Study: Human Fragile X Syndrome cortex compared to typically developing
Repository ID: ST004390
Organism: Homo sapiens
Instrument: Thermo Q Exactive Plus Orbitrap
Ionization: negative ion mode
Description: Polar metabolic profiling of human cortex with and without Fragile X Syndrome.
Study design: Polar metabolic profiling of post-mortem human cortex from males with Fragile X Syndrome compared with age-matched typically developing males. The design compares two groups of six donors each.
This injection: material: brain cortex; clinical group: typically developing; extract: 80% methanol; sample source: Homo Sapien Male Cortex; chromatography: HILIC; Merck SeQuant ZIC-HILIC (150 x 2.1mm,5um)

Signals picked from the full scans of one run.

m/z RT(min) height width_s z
147.067 0.06 4.1e5 6 -
186.078 0.06 3.8e5 6 -
107.035 0.08 4.6e5 4 -
76.969 0.23 5.4e5 10 -
107.035 0.23 4.7e5 6 -
106.040 0.25 2.4e6 7 -
89.023 0.25 2.3e6 9 -
107.035 0.25 8.7e5 6 -
132.056 0.25 4.4e5 7 1
89.023 0.38 2.5e6 6 -
76.969 0.42 5.3e5 15 -
83.024 0.42 4.1e5 6 -
94.979 0.50 1.3e6 7 -
102.055 0.55 4.7e5 9 -
83.024 0.55 3.8e5 6 -
76.969 0.57 5.0e5 10 -
94.979 0.60 1.4e6 6 -
106.040 0.62 1.3e6 7 -
106.040 0.72 3.3e6 12 1
83.024 0.72 9.0e5 6 -
107.035 0.72 8.7e5 15 1
109.040 0.72 6.7e5 4 1
132.056 0.72 5.7e5 4 -
145.051 0.72 4.5e5 6 -
89.023 0.74 2.3e6 38 -
94.979 0.74 1.3e6 7 -
102.055 0.81 4.5e5 7 -
94.979 0.86 1.3e6 13 -
102.055 0.89 4.4e5 10 -
76.969 0.94 5.0e5 15 -
83.024 1.18 4.1e5 7 -
102.055 1.18 4.0e5 6 -
76.969 1.25 4.6e5 15 -
130.086 1.35 8.1e5 29 -
102.055 1.35 4.8e5 9 -
76.969 1.35 4.6e5 42 -
89.023 1.37 2.3e6 49 -
885.552 1.42 1.8e6 12 1
834.531 1.42 1.7e6 10 1
473.283 1.42 1.2e6 6 1
